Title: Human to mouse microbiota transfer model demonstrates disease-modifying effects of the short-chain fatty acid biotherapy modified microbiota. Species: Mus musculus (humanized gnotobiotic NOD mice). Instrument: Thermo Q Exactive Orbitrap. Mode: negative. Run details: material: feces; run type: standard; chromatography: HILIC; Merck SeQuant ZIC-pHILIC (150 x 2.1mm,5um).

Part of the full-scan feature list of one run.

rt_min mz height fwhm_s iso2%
6.68 92.066 3.2e4 8 -
6.70 490.306 8.2e4 71 -
6.70 222.158 6.5e4 18 -
6.70 595.193 6.1e4 12 -
6.70 187.097 4.8e4 36 -
6.70 208.986 4.7e4 7 -
6.70 185.082 4.2e4 19 -
6.70 418.843 3.9e4 31 -
6.70 158.912 3.9e4 16 -
6.70 697.200 3.3e4 12 -
6.71 121.051 1.2e5 7 -
6.71 111.009 1.2e5 10 -
6.71 163.062 1.0e5 7 -
6.71 107.036 8.2e4 8 -
6.71 136.052 6.9e4 12 -
6.71 130.041 6.5e4 11 -
6.71 165.997 5.7e4 8 -
6.71 536.293 5.6e4 37 -
6.71 173.082 4.2e4 16 -
6.71 168.037 3.6e4 4 -
6.71 426.286 3.5e4 41 -
6.71 187.061 3.3e4 47 -
6.71 366.844 3.3e4 12 -
6.73 95.980 1.0e5 41 -
6.74 236.005 1.5e5 11 -
6.74 121.011 1.4e5 5 -
6.74 522.805 1.2e5 200 -
6.74 99.055 5.1e4 9 -
6.76 99.037 4.8e4 11 -
6.77 205.035 1.4e5 9 -
6.84 224.023 4.9e4 14 -
6.87 284.060 1.4e5 21 -
6.95 105.056 7.8e4 14 -
7.00 151.040 8.0e4 18 -
7.01 99.009 1.4e5 13 -
7.01 186.113 9.8e4 15 -
7.03 288.897 3.6e4 36 -
7.04 165.078 4.1e4 16 -
7.19 325.083 1.0e5 20 -
7.22 132.056 6.6e4 10 -
7.22 188.056 3.3e4 19 -
7.22 534.812 3.0e4 24 -
7.22 134.036 3.0e4 15 -
7.24 461.050 9.9e4 19 -
7.24 168.066 6.7e4 54 -
7.24 459.052 5.0e4 19 -
7.24 395.854 3.1e4 16 -
7.25 124.991 1.0e5 12 -
7.25 405.846 3.9e4 37 -
7.25 125.035 3.2e4 23 -
7.28 556.793 3.1e4 40 -
7.30 95.980 1.1e5 72 -
7.30 562.098 1.1e5 18 -
7.30 560.099 4.1e4 23 -
7.30 361.874 3.3e4 21 -
7.32 197.045 3.8e4 15 -
7.32 158.944 3.3e4 43 -
7.35 458.828 5.3e4 9 -
7.35 425.844 3.2e4 9 -
7.36 329.884 3.8e4 17 -
7.36 145.087 3.7e4 19 -
7.36 134.961 3.5e4 12 -
7.36 353.888 3.5e4 11 -
7.36 130.087 3.0e4 30 -
7.38 298.190 1.1e5 44 -
7.38 381.869 3.3e4 10 -
7.39 562.797 6.1e4 96 -
7.39 107.934 5.5e4 24 -
7.39 320.900 3.5e4 46 -
7.41 304.043 1.1e5 33 -
7.41 103.999 8.1e4 96 -
7.41 462.868 4.8e4 26 -
7.41 418.841 3.7e4 47 -
7.41 712.745 3.6e4 8 -
7.43 246.942 4.3e4 32 -
7.43 589.911 3.3e4 32 -
7.44 373.884 5.2e4 52 -
7.44 302.003 4.3e4 9 -
7.44 590.198 3.6e4 30 -
7.44 185.045 3.1e4 7 -
7.44 450.816 3.1e4 16 -
7.46 382.959 5.0e4 31 -
7.46 216.830 3.4e4 27 -
7.46 392.855 3.2e4 44 -
7.46 144.066 3.0e4 32 -
7.47 301.101 1.4e5 6 -
7.47 604.081 1.1e5 22 -
7.47 91.022 8.7e4 9 -
7.47 298.691 5.2e4 38 -
7.49 193.050 7.8e4 18 -
7.49 516.790 5.0e4 62 -
7.49 271.024 3.9e4 28 -
7.49 230.936 3.5e4 40 -
7.50 339.009 5.8e4 31 -
7.50 212.835 5.4e4 94 -
7.50 426.031 5.0e4 35 -
7.50 288.897 4.2e4 10 -
7.52 300.988 1.5e5 7 -
7.52 151.004 6.5e4 33 -
7.52 597.386 6.4e4 99 -
